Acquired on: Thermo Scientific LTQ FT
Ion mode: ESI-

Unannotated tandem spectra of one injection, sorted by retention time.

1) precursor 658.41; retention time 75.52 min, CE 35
[599.37,1000]
[279.24,300]
[199.09,289]
[476.18,182]
[589.74,95]
[280.32,68]
[477.24,50]
[612.88,39]
[612.00,29]
[588.42,25]
[590.67,20]

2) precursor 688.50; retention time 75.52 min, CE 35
[641.49,1000]
[642.50,479]
[253.19,140]
[281.23,56]
[255.24,49]
[452.32,32]
[227.26,25]

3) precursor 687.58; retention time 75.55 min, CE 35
[641.47,1000]
[253.28,111]
[642.62,45]
[255.26,42]
[281.14,39]
[452.24,23]
[227.27,21]

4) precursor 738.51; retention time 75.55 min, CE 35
[279.16,1000]
[476.15,135]
[280.29,134]
[477.05,29]
[458.21,25]
[668.39,23]

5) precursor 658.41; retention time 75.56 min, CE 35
[599.26,1000]
[279.16,440]
[199.13,393]
[476.09,198]
[280.30,90]
[589.86,88]
[200.19,56]
[477.14,47]
[611.91,39]
[611.04,38]
[612.85,37]
[590.90,27]

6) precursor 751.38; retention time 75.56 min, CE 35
[662.98,1000]
[620.84,843]
[705.27,817]
[703.45,489]
[579.02,382]
[663.96,274]
[704.33,211]
[706.30,184]
[621.94,173]
[707.30,159]
[579.96,107]
[550.87,97]
[508.96,90]
[467.04,80]
[708.33,74]
[681.66,44]
[560.97,40]
[682.74,38]
[683.59,32]
[614.78,26]
[510.00,25]
[596.53,21]
[602.93,21]
[519.10,20]

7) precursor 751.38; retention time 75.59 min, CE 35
[662.88,1000]
[620.99,898]
[705.45,555]
[704.54,503]
[703.37,389]
[578.98,382]
[621.93,245]
[663.92,238]
[706.38,157]
[550.99,144]
[707.48,139]
[620.38,109]
[508.94,76]
[580.09,74]
[466.83,73]
[708.48,67]
[561.09,31]
[596.80,24]
[682.60,24]
[448.97,21]

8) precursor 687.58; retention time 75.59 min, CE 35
[641.50,1000]
[253.22,120]
[642.50,53]
[281.35,45]
[255.25,45]
[452.10,22]

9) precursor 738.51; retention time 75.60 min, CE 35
[279.15,1000]
[476.15,163]
[280.18,150]
[477.06,44]
[668.29,25]

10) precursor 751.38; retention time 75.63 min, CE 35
[662.94,1000]
[620.85,818]
[705.33,415]
[703.42,319]
[579.04,302]
[704.48,289]
[664.02,171]
[706.36,143]
[621.93,125]
[707.47,113]
[550.90,80]
[580.07,72]
[508.91,66]
[466.95,62]
[560.99,37]
[708.45,35]
[683.60,24]
[537.06,24]
[603.02,20]

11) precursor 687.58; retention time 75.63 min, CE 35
[641.51,1000]
[253.11,115]
[642.47,57]
[281.10,40]
[255.21,38]
[452.22,31]

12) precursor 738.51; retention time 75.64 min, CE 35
[279.15,1000]
[476.14,161]
[280.20,128]
[477.23,25]

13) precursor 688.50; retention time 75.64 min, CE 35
[641.48,1000]
[642.50,519]
[253.15,152]
[281.33,52]
[255.25,48]
[452.28,26]

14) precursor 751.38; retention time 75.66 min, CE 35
[662.93,1000]
[620.90,949]
[705.19,641]
[579.03,395]
[703.39,286]
[664.06,277]
[621.94,207]
[707.40,109]
[704.39,101]
[508.94,101]
[706.23,100]
[467.07,79]
[580.00,77]
[550.80,71]
[708.56,38]
[561.03,37]
[519.06,27]
[551.76,21]

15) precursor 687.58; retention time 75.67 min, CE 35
[641.52,1000]
[253.13,128]
[640.91,65]
[642.46,52]
[281.32,44]
[255.21,40]
[452.22,24]

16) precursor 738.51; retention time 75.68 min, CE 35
[279.23,1000]
[280.25,181]
[476.15,173]
[477.18,31]
[669.29,21]

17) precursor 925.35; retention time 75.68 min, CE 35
[867.36,1000]
[703.41,846]
[865.27,766]
[868.45,600]
[866.26,512]
[878.96,434]
[705.42,229]
[857.52,221]
[877.27,221]
[856.10,195]
[880.33,166]
[704.49,154]
[740.38,120]
[741.15,120]
[742.40,109]
[770.44,103]
[739.51,94]
[889.95,93]
[771.44,90]
[878.01,88]
[923.37,87]
[858.43,82]
[907.48,72]
[772.53,69]
[881.46,69]
[840.36,68]
[749.20,66]
[611.29,60]
[282.87,59]
[788.87,59]
[813.16,57]
[787.97,55]
[905.22,54]
[846.75,53]
[280.84,50]
[904.26,47]

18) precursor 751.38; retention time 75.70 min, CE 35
[662.93,1000]
[620.93,895]
[705.39,615]
[704.55,456]
[703.42,423]
[578.94,343]
[663.97,274]
[706.52,214]
[622.06,142]
[707.56,136]
[509.05,96]
[550.94,91]
[580.04,87]
[466.91,63]
[708.55,59]
[560.94,32]
[681.24,24]
[598.38,23]
[467.92,22]
[614.65,21]
[715.83,20]

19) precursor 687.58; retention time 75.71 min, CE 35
[641.50,1000]
[253.17,122]
[642.56,59]
[281.17,53]
[255.27,41]
[452.35,24]

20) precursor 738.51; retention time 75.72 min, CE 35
[279.14,1000]
[280.17,168]
[476.19,122]
[477.17,37]
[669.12,33]
[458.09,31]
[504.03,22]

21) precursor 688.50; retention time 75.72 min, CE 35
[641.51,1000]
[642.53,493]
[253.21,135]
[281.29,52]
[255.25,48]
[452.27,23]

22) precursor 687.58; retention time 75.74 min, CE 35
[641.51,1000]
[253.21,117]
[281.19,51]
[642.62,47]
[255.22,37]
[227.17,25]
[452.21,23]

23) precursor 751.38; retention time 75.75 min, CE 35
[662.94,1000]
[705.44,879]
[620.86,854]
[703.41,795]
[704.50,633]
[578.97,281]
[707.43,276]
[663.96,275]
[706.39,266]
[622.07,186]
[708.48,95]
[579.94,86]
[550.82,61]
[509.21,55]
[466.93,50]
[560.89,41]
[596.67,30]
[682.35,29]
[552.16,27]
[614.51,26]
[362.86,26]
[683.51,26]
[468.14,25]
[598.52,25]
[518.84,25]
[681.35,25]
[537.10,21]
[508.47,21]

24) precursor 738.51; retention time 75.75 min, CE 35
[279.13,1000]
[280.19,201]
[476.20,164]
[668.10,23]
[668.99,22]

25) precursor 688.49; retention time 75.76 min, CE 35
[641.57,1000]
[642.53,454]
[253.18,141]
[255.19,57]
[281.23,45]
[452.20,32]

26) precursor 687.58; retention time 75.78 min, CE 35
[641.47,1000]
[253.25,115]
[642.54,75]
[255.24,49]
[281.21,43]
[452.20,23]

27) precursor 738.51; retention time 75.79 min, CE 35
[279.16,1000]
[280.21,151]
[476.17,149]
[477.30,39]
[669.07,30]

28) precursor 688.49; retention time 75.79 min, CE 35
[641.55,1000]
[642.52,462]
[253.17,129]
[255.25,49]
[281.25,46]
[227.06,24]
[452.24,21]

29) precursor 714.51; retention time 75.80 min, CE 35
[279.25,1000]
[277.18,692]
[255.23,597]
[452.16,293]
[253.31,236]
[281.30,178]
[280.23,174]
[278.26,136]
[699.68,120]
[267.30,112]
[256.29,97]
[478.16,82]
[668.04,77]
[645.11,76]
[453.24,74]
[461.32,60]
[666.65,54]
[667.26,48]
[697.20,37]
[254.20,33]
[464.44,30]
[476.20,29]
[714.45,28]
[695.54,28]
[669.86,23]
[460.40,23]
[649.60,23]
[534.68,22]
[449.87,21]
[646.39,21]
[509.14,20]

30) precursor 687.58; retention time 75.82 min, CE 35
[641.47,1000]
[253.27,133]
[642.51,130]
[281.23,40]
[255.26,38]

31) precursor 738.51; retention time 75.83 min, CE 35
[279.14,1000]
[476.22,167]
[280.26,159]
[477.20,35]
[669.11,26]
[668.21,20]

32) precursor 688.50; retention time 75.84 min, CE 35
[641.53,1000]
[642.53,529]
[253.21,137]
[281.26,54]
[255.18,51]
[254.28,32]
[227.26,26]
[452.21,25]
[643.54,21]

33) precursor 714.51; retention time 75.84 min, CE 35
[279.17,1000]
[277.09,703]
[255.29,552]
[452.04,257]
[280.26,178]
[253.21,172]
[278.10,140]
[281.22,128]
[267.14,99]
[256.30,81]
[699.50,73]
[646.96,68]
[668.60,67]
[453.17,61]
[478.24,57]
[667.76,50]
[254.54,50]
[645.11,43]
[670.59,43]
[666.51,40]
[450.11,39]
[461.16,38]
[695.20,34]
[669.25,26]
[697.33,26]
[654.85,24]
[459.26,23]
[282.21,23]
[460.04,23]
[643.81,21]
[458.08,20]
[657.04,20]

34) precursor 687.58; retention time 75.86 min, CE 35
[641.53,1000]
[253.23,97]
[642.52,64]
[281.26,41]
[255.27,31]
[452.24,26]

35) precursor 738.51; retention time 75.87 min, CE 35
[279.18,1000]
[280.25,141]
[476.15,131]
[477.19,45]
[693.06,23]
[668.81,21]
[504.18,20]

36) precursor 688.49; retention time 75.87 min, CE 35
[641.52,1000]
[642.52,482]
[253.25,140]
[255.26,56]
[281.29,46]
[452.16,25]

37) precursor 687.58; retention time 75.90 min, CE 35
[641.52,1000]
[642.47,102]
[253.08,96]
[281.30,41]
[255.23,36]

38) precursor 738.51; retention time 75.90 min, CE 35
[279.16,1000]
[476.14,149]
[280.15,131]
[477.29,39]

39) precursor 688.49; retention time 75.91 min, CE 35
[641.57,1000]
[642.56,492]
[253.12,125]
[255.29,47]
[281.21,39]
[452.32,26]

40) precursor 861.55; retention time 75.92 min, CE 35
[814.46,1000]
[815.42,637]
[791.42,436]
[792.45,383]
[817.16,252]
[816.34,174]
[843.09,157]
[723.48,113]
[793.55,106]
[772.01,106]
[726.37,100]
[769.34,99]
[813.02,92]
[725.65,92]
[551.89,91]
[683.41,84]
[706.43,78]
[790.07,71]
[724.45,67]
[728.48,67]
[714.67,63]
[827.35,62]
[463.10,60]
[794.51,56]
[855.37,55]
[684.55,54]
[841.33,54]
[767.79,50]
[785.43,49]
[788.17,48]
[616.71,46]
[775.69,46]
[640.41,44]
[859.32,43]
[633.23,41]
[397.04,41]
